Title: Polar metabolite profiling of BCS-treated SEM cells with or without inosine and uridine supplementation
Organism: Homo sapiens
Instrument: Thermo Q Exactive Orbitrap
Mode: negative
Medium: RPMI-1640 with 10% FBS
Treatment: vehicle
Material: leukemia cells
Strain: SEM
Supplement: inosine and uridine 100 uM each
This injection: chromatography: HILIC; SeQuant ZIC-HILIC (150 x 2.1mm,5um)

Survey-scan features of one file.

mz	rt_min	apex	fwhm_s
106.042	0.08	2.1e5	9
229.959	0.10	2.6e4	67
145.038	0.10	1.9e4	9
126.906	0.10	1.9e4	24
138.861	0.14	2.7e4	25
149.098	0.16	3.2e4	14
346.872	0.16	3.0e4	14
80.965	0.18	1.2e6	14
112.989	0.18	1.5e5	8
125.901	0.18	4.1e4	7
333.019	0.18	2.3e4	32
126.094	0.18	1.8e4	8
163.114	0.20	4.1e5	18
151.995	0.20	2.6e4	20
200.003	0.20	2.4e4	35
171.001	0.22	2.1e4	14
132.058	0.24	3.6e4	8
173.830	0.24	3.4e4	19
141.093	0.24	2.9e4	89
148.053	0.24	2.3e4	8
194.941	0.24	2.2e4	19
208.986	0.24	1.9e4	10
164.117	0.26	5.3e4	18
269.101	0.26	3.5e4	23
94.984	0.26	2.3e4	8
127.053	0.28	2.2e4	25
125.902	0.30	3.8e4	32
241.145	0.30	2.3e4	29
127.016	0.30	1.9e4	20
84.951	0.32	2.5e4	37
257.213	0.32	2.1e4	11
110.037	0.32	2.0e4	8
173.047	0.32	2.0e4	8
111.047	0.32	1.8e4	7
172.026	0.34	1.7e4	19
112.989	0.38	1.4e5	6
349.205	0.38	2.4e4	13
694.960	0.38	2.0e4	23
80.965	0.40	1.3e6	11
380.977	0.40	2.4e4	16
201.078	0.40	2.0e4	12
76.988	0.40	1.9e4	8
119.036	0.40	1.9e4	8
124.005	0.42	5.3e4	31
119.000	0.42	2.6e4	10
94.984	0.42	2.4e4	12
108.005	0.42	1.9e4	6
130.052	0.44	3.0e4	59
141.022	0.44	2.9e4	23
309.153	0.44	2.2e4	10
94.996	0.44	2.1e4	12
120.058	0.44	1.8e4	11
227.130	0.46	2.0e4	8
114.938	0.46	1.9e4	11
211.146	0.48	2.1e4	25
299.913	0.50	2.1e4	20
293.140	0.52	3.3e4	76
168.051	0.52	2.7e4	19
99.045	0.52	2.2e4	36
319.899	0.52	2.1e4	34
196.026	0.52	1.9e4	32
194.083	0.52	1.8e4	13
112.989	0.54	1.5e5	10
94.984	0.54	2.2e4	11
275.979	0.54	2.1e4	8
219.940	0.54	2.1e4	36
277.181	0.54	1.7e4	12
213.114	0.56	1.9e4	14
270.207	0.56	1.9e4	7
223.135	0.56	1.7e4	11
119.036	0.56	1.7e4	8
190.037	0.58	2.2e4	14
122.034	0.58	1.8e4	10
336.869	0.58	1.7e4	16
199.955	0.58	1.7e4	12
244.906	0.60	2.6e4	42
211.098	0.60	2.1e4	10
394.992	0.62	3.0e4	7
260.929	0.62	2.9e4	62
283.191	0.62	2.4e4	35
163.063	0.62	2.1e4	17
197.098	0.62	2.0e4	29
112.989	0.64	1.2e5	6
94.984	0.64	2.3e4	16
174.956	0.64	1.9e4	12
337.185	0.64	1.8e4	6
145.985	0.64	1.7e4	11
141.022	0.66	2.8e4	19
206.047	0.66	2.0e4	12
201.078	0.66	2.0e4	10
143.036	0.68	2.4e4	28
151.995	0.68	2.1e4	8
187.026	0.70	2.5e4	29
79.957	0.70	2.2e4	11
806.595	0.70	2.1e4	23
126.094	0.70	1.9e4	26
153.993	0.72	2.0e4	6
191.109	0.72	1.9e4	16
102.020	0.72	1.9e4	11
529.462	0.74	8.0e4	102
